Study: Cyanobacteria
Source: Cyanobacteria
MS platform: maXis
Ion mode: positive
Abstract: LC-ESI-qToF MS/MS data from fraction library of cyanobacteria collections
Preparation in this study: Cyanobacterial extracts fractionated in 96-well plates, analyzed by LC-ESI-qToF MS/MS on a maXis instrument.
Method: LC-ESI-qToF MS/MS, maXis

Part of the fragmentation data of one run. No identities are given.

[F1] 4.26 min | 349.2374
```
95.0860=9%
105.0681=9%
113.0419=7%
117.0638=7%
142.0683=7%
145.0998=7%
146.1106=8%
170.1033=10%
179.0835=9%
198.8524=7%
221.1126=7%
240.9934=6%
272.1089=8%
273.1554=7%
281.0956=8%
284.8722=6%
302.8885=8%
308.0716=7%
315.1262=8%
321.0862=8%
321.9106=9%
324.6948=8%
330.1292=8%
337.3940=7%
337.8145=7%
347.1781=14%
347.3097=8%
349.2322=100%
```

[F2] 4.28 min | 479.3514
```
116.0674=16%
138.1413=9%
153.0895=10%
156.1395=13%
157.1398=11%
184.1319=29%
217.1148=9%
221.1097=10%
248.8362=10%
253.1961=13%
254.1863=9%
270.1132=9%
276.1721=9%
299.1938=14%
300.2039=12%
300.8415=9%
333.1848=9%
336.2948=9%
364.2804=23%
365.2881=12%
367.2668=9%
369.6737=10%
387.2063=10%
398.7323=10%
399.2054=16%
422.0590=9%
432.1982=9%
479.3454=100%
```

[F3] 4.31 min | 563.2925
```
99.0469=8%
140.0544=8%
245.0881=8%
251.1340=38%
252.1450=13%
253.1340=7%
262.1618=8%
289.0835=8%
332.1430=10%
349.0901=11%
350.1469=9%
363.2160=8%
368.2707=10%
377.2096=9%
396.0979=10%
398.0928=9%
448.6503=9%
450.8874=9%
460.0238=9%
468.2607=8%
493.2597=9%
499.1785=9%
516.2689=8%
528.9997=8%
548.3900=11%
553.7643=9%
561.2870=9%
563.2873=100%
```

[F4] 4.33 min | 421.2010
```
113.0440=9%
118.0652=10%
129.0762=10%
144.0132=13%
158.0943=13%
165.0255=8%
176.0681=10%
183.0795=9%
194.0294=10%
196.0920=9%
222.1082=10%
230.1046=9%
241.0121=9%
259.9686=10%
263.1198=10%
266.0756=9%
275.8646=8%
281.1925=10%
282.1177=9%
288.9109=9%
307.1473=18%
392.6986=10%
405.1700=10%
413.2166=10%
414.1923=8%
418.2934=10%
419.2494=19%
421.1964=100%
```

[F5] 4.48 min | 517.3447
```
151.1478=5%
153.0602=4%
193.0827=4%
203.1303=5%
203.8088=5%
205.0895=4%
224.0765=4%
235.0615=4%
263.1266=4%
276.1692=4%
277.8221=4%
287.1818=4%
289.2236=15%
290.2296=6%
300.1278=6%
309.0336=4%
319.1710=4%
347.2229=4%
378.8999=5%
414.2374=5%
444.5416=6%
447.1976=4%
476.0501=4%
488.2959=8%
497.2777=4%
500.3270=4%
515.2103=4%
517.3434=100%
```

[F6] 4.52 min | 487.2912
```
108.0803=3%
120.1417=3%
146.0986=3%
147.1180=3%
156.0315=4%
179.1449=3%
197.1218=3%
203.0539=3%
235.1466=3%
249.1315=3%
261.2024=3%
262.1489=3%
277.0858=3%
279.1340=4%
290.1199=3%
304.1994=3%
308.1382=3%
323.2227=3%
352.1759=3%
366.1273=3%
391.2476=8%
395.2032=3%
404.2518=3%
410.8412=3%
460.2966=3%
471.2137=3%
481.2485=3%
487.2871=100%
```

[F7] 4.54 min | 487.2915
```
158.1019=3%
171.1174=4%
203.0507=5%
235.2021=4%
275.1644=3%
276.1723=3%
290.1641=3%
318.0800=3%
322.2217=3%
328.9228=3%
353.3723=3%
354.1509=4%
356.8754=3%
388.2664=3%
391.2437=10%
409.4950=4%
416.8458=3%
438.8191=3%
445.1751=3%
448.3301=3%
448.8444=3%
468.3729=3%
473.2226=4%
480.2276=3%
482.2273=3%
484.2802=3%
484.7708=3%
487.2854=100%
```

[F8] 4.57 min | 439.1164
```
164.0300=8%
167.1237=10%
168.0848=10%
175.1556=8%
203.9756=10%
240.9875=11%
247.0845=9%
293.2200=9%
295.0325=10%
298.2170=9%
323.0629=100%
324.0613=14%
325.0605=50%
326.0613=9%
326.1924=11%
327.6823=13%
366.1770=9%
368.1792=9%
370.1946=10%
377.6802=9%
390.8473=11%
394.1121=9%
398.1844=9%
409.1769=9%
436.2962=9%
437.1186=73%
437.1951=24%
439.1145=44%
```

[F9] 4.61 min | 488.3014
```
135.1171=4%
168.0822=3%
242.8820=4%
254.0912=4%
254.1198=3%
259.0869=4%
300.1551=4%
328.2228=3%
339.9912=3%
358.0644=4%
359.1781=4%
363.8877=5%
373.2336=4%
377.2084=3%
383.8201=3%
391.2510=11%
391.3116=4%
405.8862=3%
419.2507=3%
431.8509=3%
444.2684=3%
453.7320=3%
469.2605=4%
471.0040=4%
477.2054=4%
478.2277=4%
486.2916=4%
488.2979=100%
```

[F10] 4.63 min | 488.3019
```
156.0861=4%
194.1818=5%
230.9175=6%
240.9100=5%
290.0723=5%
309.0960=4%
323.2260=4%
350.8808=4%
351.3619=5%
359.1797=5%
359.6589=5%
373.7064=4%
375.2354=5%
377.1578=5%
391.2418=7%
391.8627=4%
392.2489=5%
411.9389=5%
415.2093=5%
422.9915=4%
438.8228=5%
450.2450=5%
461.2964=5%
479.5251=5%
484.9886=5%
485.0631=5%
485.2077=4%
488.2982=100%
```

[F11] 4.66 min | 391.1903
```
125.0290=6%
142.0666=9%
147.1131=5%
149.0231=23%
152.0667=5%
157.1197=6%
168.0975=6%
181.1118=8%
189.1286=5%
196.0862=6%
233.1152=7%
237.1283=5%
263.0905=5%
265.1542=6%
277.1419=6%
280.1553=5%
307.1385=6%
311.1744=5%
312.1688=6%
332.1476=5%
350.1542=13%
351.0075=6%
357.2005=9%
370.7074=5%
373.2276=6%
375.2083=10%
380.2058=5%
391.1878=100%
```

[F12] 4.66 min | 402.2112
```
97.0445=12%
153.1042=11%
170.0150=11%
199.1190=13%
200.1370=10%
205.1745=12%
209.9977=10%
234.0916=11%
250.1596=12%
302.1935=12%
317.1680=13%
337.1945=10%
340.8942=11%
342.2073=10%
361.2270=10%
363.6838=11%
364.1228=16%
372.6838=10%
373.1755=12%
373.2066=10%
389.1488=12%
393.2013=100%
393.7042=42%
394.2011=26%
394.2657=10%
395.2189=11%
400.2187=18%
402.2075=63%
```

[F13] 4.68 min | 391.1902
```
113.0412=2%
126.0402=3%
127.0715=2%
131.0851=2%
139.0552=3%
141.0558=3%
142.0691=6%
144.0586=2%
149.0216=3%
167.0285=3%
179.0757=2%
183.1012=2%
184.1179=2%
211.0318=2%
244.1120=3%
250.1234=2%
270.1265=2%
279.1496=3%
295.9049=2%
313.1828=3%
316.1731=2%
336.1379=3%
350.1600=3%
351.1619=3%
355.1554=3%
375.2077=3%
388.2468=4%
391.1862=100%
```

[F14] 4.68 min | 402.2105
```
111.1119=8%
126.0393=8%
144.0873=8%
153.1094=8%
166.0679=9%
172.9945=8%
186.1272=8%
205.0494=9%
207.1151=8%
245.1081=8%
247.1752=8%
263.1716=8%
308.1628=8%
328.0751=8%
354.1846=8%
361.2283=10%
364.1253=11%
365.0886=13%
365.1874=8%
392.1902=8%
393.2018=100%
393.6978=41%
394.1143=9%
394.1994=29%
394.6994=16%
400.0333=8%
400.2465=9%
402.2096=68%
```

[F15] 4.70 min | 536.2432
```
109.0675=12%
122.0999=11%
134.0964=13%
175.0766=12%
224.1172=11%
225.0931=11%
226.1217=10%
226.1546=13%
226.9455=11%
237.1010=10%
242.0856=11%
309.0984=12%
321.1400=12%
322.1180=11%
366.8666=12%
367.0992=12%
382.2036=10%
409.1410=14%
489.0915=10%
491.9920=11%
498.4852=12%
504.2206=13%
507.4928=10%
521.0147=10%
527.2526=11%
533.2995=12%
533.3423=11%
536.2390=100%
```

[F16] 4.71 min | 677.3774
```
125.0647=8%
177.0281=7%
243.9381=8%
256.9003=8%
259.0613=6%
263.2471=7%
264.0796=8%
279.1571=7%
283.1651=9%
311.9793=10%
347.0970=7%
357.2025=7%
360.8757=7%
395.2903=7%
398.8756=7%
407.1784=8%
423.2007=10%
425.3038=6%
515.3163=20%
517.3052=7%
585.7288=7%
609.7854=7%
610.3212=10%
614.3450=10%
645.3212=8%
667.3427=7%
675.3239=8%
677.3701=100%
```

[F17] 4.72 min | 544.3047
```
117.0747=9%
131.0851=10%
140.0498=11%
145.1020=9%
165.0818=9%
184.0715=50%
208.1360=10%
225.1232=100%
226.1276=28%
227.1284=10%
259.0838=10%
267.1579=14%
281.1058=11%
313.1158=10%
330.1475=10%
351.2727=10%
357.8761=10%
366.1541=9%
369.2951=11%
370.2864=11%
404.2719=10%
442.9857=10%
480.4848=12%
487.2226=9%
507.4901=18%
507.7081=11%
518.9951=10%
542.3584=17%
```

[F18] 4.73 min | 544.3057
```
124.0540=6%
155.0535=6%
181.0841=6%
184.0744=26%
198.0982=6%
203.1581=7%
211.0866=6%
221.1274=7%
225.1226=100%
226.1273=19%
315.0627=7%
320.0921=6%
346.9142=7%
352.2692=6%
362.0520=7%
370.2747=6%
422.2062=6%
447.9422=6%
489.4938=12%
498.1739=6%
507.9994=6%
509.9886=7%
518.9993=11%
522.2058=6%
534.2448=6%
538.8365=6%
542.2912=6%
544.2993=16%
```

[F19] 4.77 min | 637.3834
```
135.1217=42%
137.1304=43%
168.0977=43%
208.0940=81%
219.1256=34%
220.1284=34%
242.1352=47%
313.2772=51%
355.1661=100%
383.1071=40%
385.2383=33%
386.2924=40%
398.2480=35%
408.2194=43%
457.3141=35%
469.1314=35%
478.3367=42%
485.1602=47%
509.9845=36%
523.4027=38%
537.5257=44%
541.2642=41%
562.8220=35%
566.2931=50%
571.2534=33%
588.2896=37%
628.5450=33%
634.2963=39%
```

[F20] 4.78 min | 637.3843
```
205.1707=21%
208.0973=42%
209.0963=36%
238.1258=26%
240.2373=26%
246.1437=23%
258.1237=25%
259.1512=22%
266.1180=32%
280.1157=38%
284.0568=21%
308.1459=100%
313.1652=22%
313.2718=30%
317.1933=23%
337.9430=21%
341.2328=21%
355.1660=82%
363.9221=21%
375.2127=21%
395.2113=22%
439.2946=21%
457.3216=34%
503.1621=25%
538.2689=22%
540.2679=53%
612.3427=40%
637.3873=38%
```

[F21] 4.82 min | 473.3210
```
136.1113=9%
166.0652=8%
177.0201=9%
245.1702=8%
265.1090=8%
279.1669=9%
289.2269=15%
293.0392=10%
310.0907=10%
314.1766=8%
317.1718=11%
317.2498=9%
321.1399=9%
329.0886=12%
339.2025=9%
346.0992=10%
347.6635=12%
349.1681=8%
369.2070=8%
370.2020=9%
370.6732=8%
383.1106=9%
387.9721=9%
416.1713=11%
427.1814=9%
428.1940=8%
470.2328=11%
473.3156=100%
```

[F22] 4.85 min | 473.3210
```
106.0784=5%
182.1033=4%
225.1171=4%
227.1823=4%
236.1396=4%
240.1785=4%
244.1336=5%
256.1384=5%
280.1588=4%
282.1779=4%
289.1308=4%
289.2284=18%
313.2883=5%
349.0937=4%
355.9546=6%
366.6911=5%
383.2742=5%
386.1044=5%
393.3338=4%
397.7434=4%
414.9662=4%
423.1719=4%
426.2728=4%
457.2915=5%
470.6885=4%
471.1772=4%
471.3339=4%
473.3165=100%
```

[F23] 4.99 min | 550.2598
```
127.0737=11%
135.0500=11%
161.0586=13%
168.0822=11%
185.0941=11%
201.1267=18%
205.1006=12%
229.0522=13%
238.1050=37%
239.1126=24%
306.0282=11%
399.2004=11%
410.1920=12%
415.0151=13%
422.1879=17%
423.1550=16%
425.1560=19%
438.1886=16%
438.8315=11%
441.1945=11%
443.1783=11%
504.2474=11%
506.5651=12%
521.2782=12%
535.2795=12%
535.3497=11%
543.2440=11%
550.2532=100%
```

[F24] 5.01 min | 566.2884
```
168.0847=8%
177.0307=5%
181.1163=5%
204.0614=35%
205.0681=9%
214.9180=5%
245.0823=8%
246.0936=5%
247.1102=7%
288.1053=9%
320.0983=10%
330.1041=6%
367.7019=6%
371.1378=15%
396.1560=7%
411.1864=6%
412.1850=7%
424.1493=5%
424.1890=7%
425.1906=10%
438.1967=5%
452.1790=7%
453.1851=5%
466.1912=8%
480.2107=13%
494.1884=5%
509.2130=10%
566.2822=100%
```

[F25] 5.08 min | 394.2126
```
100.0232=16%
107.0819=9%
122.1043=8%
145.1020=8%
171.1180=9%
179.0650=8%
181.1163=10%
181.1350=8%
187.1104=12%
189.1233=8%
197.1190=11%
221.0979=9%
226.9574=8%
233.1245=8%
255.1733=24%
273.1850=21%
279.1504=10%
301.2321=9%
309.2012=13%
319.1777=8%
328.6664=10%
339.1952=8%
356.7009=16%
362.0032=10%
364.6968=9%
373.6932=14%
382.7212=8%
394.2090=100%
```

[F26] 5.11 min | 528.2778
```
95.0843=13%
140.0549=9%
154.1207=8%
155.0784=8%
158.0618=8%
186.0945=19%
213.1004=8%
239.1577=12%
267.1548=21%
285.1595=13%
293.1825=8%
295.1445=43%
296.1498=9%
313.1615=12%
331.1138=8%
331.1655=13%
331.7153=8%
427.1199=8%
441.2322=8%
453.2394=8%
468.2498=12%
481.2094=8%
496.2466=10%
497.7523=8%
500.2706=11%
520.7513=10%
526.2366=8%
528.2747=100%
```

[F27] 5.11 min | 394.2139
```
107.0859=11%
109.1028=22%
141.0691=11%
146.1059=10%
147.1133=10%
171.0393=10%
187.1414=10%
188.1424=10%
189.1351=15%
211.1532=11%
217.1668=11%
225.9930=11%
252.1407=10%
255.1704=23%
263.1436=10%
273.1854=36%
288.1977=11%
334.7235=10%
347.0405=10%
352.6655=10%
359.2186=15%
364.7009=10%
367.1259=10%
373.6864=11%
375.2467=21%
377.0809=10%
383.2082=10%
394.2107=100%
```

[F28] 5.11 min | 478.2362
```
124.1183=8%
140.0474=8%
163.1517=10%
172.0194=10%
183.0419=9%
216.9742=7%
252.1059=10%
262.0073=8%
303.2457=8%
315.1689=9%
326.1240=8%
328.0894=8%
329.1754=8%
347.1072=8%
374.0454=8%
399.2176=11%
406.1549=8%
412.9943=9%
417.1061=14%
418.1050=12%
419.0998=26%
435.1121=12%
449.3674=10%
458.1178=9%
461.2798=9%
472.7074=9%
476.3102=8%
478.2328=100%
```

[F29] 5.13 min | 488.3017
```
140.0499=4%
162.0909=3%
196.0950=5%
225.1323=4%
227.2036=4%
237.2173=4%
247.0877=4%
288.9214=4%
308.1369=4%
311.2557=4%
334.9277=4%
336.9234=4%
348.1799=4%
354.1698=3%
371.4289=4%
391.2487=10%
392.2444=7%
394.3376=3%
401.1568=4%
407.1832=4%
429.9920=4%
437.2032=4%
449.0931=3%
468.3689=3%
473.3224=5%
474.7134=4%
477.2449=4%
488.2969=100%
```

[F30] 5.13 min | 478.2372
```
135.1172=8%
137.0955=7%
156.1386=7%
168.0849=7%
184.1396=8%
226.9487=8%
236.0940=8%
250.0669=7%
298.1759=7%
311.0557=7%
312.2046=8%
338.1773=8%
359.2482=7%
360.8949=8%
373.1877=8%
374.1842=7%
390.1907=9%
395.1640=9%
417.1018=20%
418.1041=8%
418.8803=8%
419.0974=16%
420.1022=8%
446.2090=7%
472.2751=8%
475.3064=9%
476.2411=8%
478.2343=100%
```

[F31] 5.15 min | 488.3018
```
151.1454=4%
192.1406=3%
209.0329=4%
222.1231=3%
290.1413=4%
305.8960=4%
308.1402=5%
311.2534=4%
318.6696=4%
328.0426=5%
335.0951=4%
346.0365=5%
347.1369=5%
347.1775=5%
347.6753=5%
367.6807=4%
370.8765=5%
373.8568=4%
380.0278=4%
384.1322=4%
391.2445=17%
391.2890=4%
413.6904=4%
425.1807=4%
468.1630=4%
486.2892=5%
486.7263=4%
488.2983=100%
```

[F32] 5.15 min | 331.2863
```
133.0659=37%
133.0980=30%
135.1202=39%
139.1116=32%
149.1359=34%
168.0719=30%
185.8721=32%
189.0875=33%
206.1367=32%
213.2611=37%
238.2314=37%
239.2364=100%
248.0960=35%
253.1087=36%
257.2514=34%
264.1540=39%
270.2344=31%
288.2450=35%
291.2093=31%
292.8691=41%
293.1450=35%
298.1310=40%
311.2541=35%
313.2768=52%
314.2826=30%
315.1901=32%
316.1343=37%
329.1610=35%
```

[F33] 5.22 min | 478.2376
```
104.1075=1%
162.9814=1%
168.0847=1%
184.1328=1%
202.1441=1%
222.1320=1%
276.9268=1%
281.1625=1%
291.2024=1%
304.1370=1%
342.1488=1%
347.9012=1%
355.1290=1%
359.8102=1%
365.2877=1%
373.1797=1%
379.1862=1%
382.8536=1%
388.4742=1%
393.2037=1%
395.2230=1%
400.2242=2%
401.1485=1%
419.2018=1%
428.1817=1%
475.2302=1%
476.2992=1%
478.2318=100%
```

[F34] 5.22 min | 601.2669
```
194.1542=5%
208.1159=5%
228.9768=7%
236.1702=6%
244.1325=6%
246.8967=6%
268.9631=6%
270.9874=15%
277.1488=6%
286.1368=6%
289.0004=5%
310.2100=5%
342.1193=9%
343.0347=6%
345.0240=33%
347.0240=6%
366.2035=5%
382.1063=7%
387.0476=7%
392.6790=6%
393.2866=6%
399.1857=5%
400.2282=7%
405.6977=6%
421.1805=6%
455.7309=6%
598.3632=6%
601.2625=100%
```

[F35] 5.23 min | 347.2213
```
97.9624=6%
105.0682=9%
121.1013=7%
158.9915=7%
169.0564=7%
169.1055=7%
191.0991=7%
204.1753=7%
206.9261=8%
214.9878=9%
215.1398=7%
218.8957=8%
227.0534=7%
229.1546=7%
269.1231=10%
275.1511=11%
279.1471=8%
285.2655=7%
296.1685=6%
304.2134=7%
331.1590=8%
333.1995=7%
342.7196=6%
345.2075=6%
345.2343=7%
345.2704=6%
347.2185=100%
```

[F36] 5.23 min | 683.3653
```
141.0573=9%
197.1637=10%
215.1457=10%
216.0048=9%
228.9467=9%
237.1561=9%
257.1556=12%
265.2484=10%
269.1819=11%
323.1583=9%
329.1898=9%
332.1649=10%
335.2225=9%
351.1943=11%
355.1591=9%
356.1650=10%
357.3073=10%
359.2969=9%
477.1314=10%
601.2801=9%
638.3082=22%
639.3052=21%
640.3354=10%
660.3223=9%
680.3984=10%
680.8085=9%
681.2241=9%
683.3604=100%
```

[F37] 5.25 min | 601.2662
```
97.0074=6%
181.1217=7%
186.1109=6%
228.9739=7%
270.9850=16%
277.1786=7%
288.9980=13%
295.0017=7%
312.0179=13%
336.2655=6%
345.0216=15%
358.1976=8%
373.1605=6%
373.2643=6%
381.0489=6%
387.2082=6%
393.2726=6%
394.7049=6%
416.2526=6%
421.7158=7%
427.2680=7%
511.4056=6%
542.1081=6%
557.5458=6%
584.7898=7%
599.2838=6%
599.3590=10%
601.2632=100%
```

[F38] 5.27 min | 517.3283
```
141.9690=10%
153.9083=10%
162.9993=11%
181.0867=9%
189.1645=12%
198.9902=10%
258.1238=10%
265.2513=9%
278.1374=43%
279.1398=9%
283.2558=9%
339.2872=9%
353.2658=10%
357.3044=12%
369.6933=10%
396.2369=9%
422.8327=11%
432.2443=11%
438.1026=10%
446.1543=10%
473.2488=11%
476.1194=9%
489.4749=10%
500.2869=10%
507.4932=14%
514.3087=16%
515.3126=24%
517.3218=100%
```

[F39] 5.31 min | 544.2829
```
171.0732=10%
175.0688=11%
181.0147=10%
184.0720=9%
190.0881=9%
196.9741=10%
204.0650=24%
214.9941=10%
217.0857=9%
225.1215=48%
245.0926=12%
261.9752=10%
289.1075=11%
335.0406=11%
351.1274=10%
360.6982=12%
407.1184=10%
411.1751=12%
448.1871=11%
480.4852=9%
498.4850=13%
503.0462=10%
507.5048=13%
521.5028=9%
531.5209=12%
542.2644=13%
542.3890=10%
544.2756=100%
```

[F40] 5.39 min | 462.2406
```
111.0825=10%
149.0654=8%
190.1127=9%
211.0318=8%
211.0665=10%
215.0319=8%
236.1503=9%
246.0999=10%
268.1526=13%
299.0492=8%
299.2695=8%
303.1140=9%
339.1843=14%
378.7213=9%
381.8807=9%
383.2082=8%
384.0034=8%
387.2434=10%
393.1682=8%
399.2175=11%
413.2329=8%
422.9715=8%
427.9924=8%
428.1530=9%
429.2162=9%
453.2488=9%
460.3660=26%
462.2385=100%
```

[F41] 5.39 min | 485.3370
```
112.9870=23%
138.0578=29%
169.1263=27%
189.1343=26%
221.8918=29%
225.1229=32%
225.1620=27%
226.1037=34%
226.1307=32%
269.0839=34%
289.1445=37%
292.1576=26%
323.2227=30%
329.2224=26%
334.1229=24%
342.8785=25%
370.2787=41%
388.2737=41%
389.2217=26%
391.2359=54%
392.2493=26%
442.2026=30%
447.7571=29%
465.4827=30%
479.2423=30%
483.2928=25%
483.3222=24%
485.3355=100%
```

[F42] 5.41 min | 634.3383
```
159.1019=11%
161.1243=12%
182.0707=12%
183.0339=12%
202.1385=14%
206.0567=11%
210.0441=12%
229.0733=12%
229.1095=17%
244.1326=100%
247.2472=12%
283.0038=12%
300.9913=17%
309.0193=12%
313.2074=19%
314.2756=11%
347.6748=11%
371.1487=11%
375.0235=16%
391.2060=65%
392.2152=19%
393.2156=11%
403.6879=11%
492.7473=11%
529.2792=12%
595.2472=58%
596.2541=17%
613.2558=15%
```

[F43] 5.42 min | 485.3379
```
92.9325=16%
128.0674=14%
138.0534=26%
153.0576=15%
157.0451=11%
257.1461=13%
260.0971=15%
267.1709=15%
285.2522=13%
286.1706=11%
313.2074=14%
318.2007=15%
329.2405=12%
355.0466=11%
388.2744=21%
391.2457=37%
401.2084=19%
402.1378=12%
402.2216=17%
404.2479=12%
429.7359=15%
434.1661=14%
436.1548=11%
447.0626=13%
466.7590=18%
467.2321=13%
470.1104=14%
485.3350=100%
```

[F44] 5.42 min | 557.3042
```
110.1057=6%
127.0401=7%
135.0847=7%
139.1515=8%
166.1730=6%
175.1108=6%
182.9908=8%
191.0016=11%
239.2358=32%
240.2380=15%
246.0778=6%
257.2457=21%
257.2769=7%
296.0555=8%
299.9034=7%
313.2714=100%
314.2794=30%
314.3744=7%
315.2820=7%
331.2841=42%
331.9211=8%
332.2899=24%
354.1771=6%
375.1240=6%
394.8552=8%
465.2476=16%
528.7802=7%
539.2853=8%
```

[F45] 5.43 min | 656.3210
```
110.0717=3%
162.1389=3%
222.1231=3%
223.1031=3%
224.0847=7%
225.0921=3%
225.1202=4%
244.1312=4%
249.9994=3%
252.1344=3%
264.9860=3%
266.1151=11%
298.9563=4%
324.1381=9%
325.1444=4%
355.1590=13%
356.1661=4%
375.9879=3%
433.2376=3%
555.2720=11%
556.2601=9%
557.2685=3%
597.7792=3%
623.8232=3%
624.3060=3%
636.3378=3%
654.4438=3%
656.3159=100%
```

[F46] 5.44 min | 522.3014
```
111.0490=6%
127.0872=5%
128.0692=5%
129.0716=5%
142.0803=6%
197.0799=5%
225.1245=100%
226.1244=14%
227.1254=5%
229.0672=6%
236.1427=5%
240.9875=5%
303.0932=5%
322.1621=11%
343.0698=5%
401.2402=5%
445.2884=5%
446.2885=5%
447.1719=6%
447.2266=5%
472.7766=6%
473.0753=7%
479.7566=5%
482.5463=5%
490.7214=6%
498.9919=7%
509.7191=5%
520.3342=7%
```

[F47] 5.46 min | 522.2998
```
92.0558=3%
98.0570=3%
119.1381=3%
128.0717=10%
129.0761=3%
161.0813=3%
164.0631=3%
165.0742=6%
183.0312=3%
207.1097=5%
225.1229=100%
226.1263=12%
227.1283=3%
314.1839=3%
322.1596=4%
324.1717=3%
352.1461=3%
385.1783=3%
394.2069=4%
419.2216=4%
449.7388=4%
454.9369=3%
479.1727=3%
487.3808=4%
498.4961=3%
507.4884=3%
518.8863=3%
520.3297=12%
```

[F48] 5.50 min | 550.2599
```
108.0782=7%
193.0741=7%
197.1161=7%
209.0328=7%
226.9544=8%
228.1162=7%
238.1073=26%
239.1279=7%
308.0881=10%
311.0936=8%
328.6736=7%
332.1611=7%
342.1339=8%
350.1804=7%
377.4054=7%
394.1908=8%
423.1577=13%
424.1592=11%
425.1465=11%
434.1451=7%
450.8451=9%
460.6770=7%
516.8750=8%
525.2936=7%
527.2661=7%
547.2670=8%
547.3677=7%
550.2555=100%
```

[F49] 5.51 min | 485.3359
```
136.9881=12%
139.0622=11%
162.1287=12%
221.1304=11%
224.0732=11%
225.1201=13%
233.0789=10%
254.1482=10%
279.1436=12%
305.1895=10%
314.1978=14%
314.2860=10%
360.6789=12%
363.6750=11%
370.2863=11%
384.1514=12%
388.2801=32%
389.2786=16%
389.8679=12%
391.2456=35%
405.1886=12%
409.2854=11%
439.1733=13%
444.8767=11%
447.1759=12%
467.2017=11%
467.3351=10%
485.3356=100%
```

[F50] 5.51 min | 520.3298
```
128.0691=16%
156.9926=9%
207.1179=7%
225.0753=8%
225.1224=100%
226.1241=19%
227.1253=9%
236.1504=34%
237.1464=15%
278.1407=9%
282.0374=8%
298.1858=8%
322.1629=15%
324.1142=8%
324.1787=8%
327.1382=9%
336.6816=8%
358.3053=9%
433.4901=9%
455.4929=9%
461.5104=10%
487.2224=8%
504.3678=13%
506.2379=7%
512.2155=10%
516.7438=8%
517.3129=11%
520.3260=43%
```

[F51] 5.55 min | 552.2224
```
165.0740=11%
176.9803=11%
179.1128=11%
181.1269=11%
194.1042=12%
205.0891=12%
205.1689=13%
244.0900=11%
308.0932=17%
309.1065=11%
351.1866=11%
360.6788=16%
377.2120=11%
396.1610=11%
398.1561=11%
411.0709=12%
422.1971=21%
425.1109=12%
457.2232=11%
468.2001=11%
509.1212=15%
523.2518=12%
529.0131=14%
538.4945=12%
549.3438=12%
550.2549=93%
550.3829=11%
552.2180=100%
```
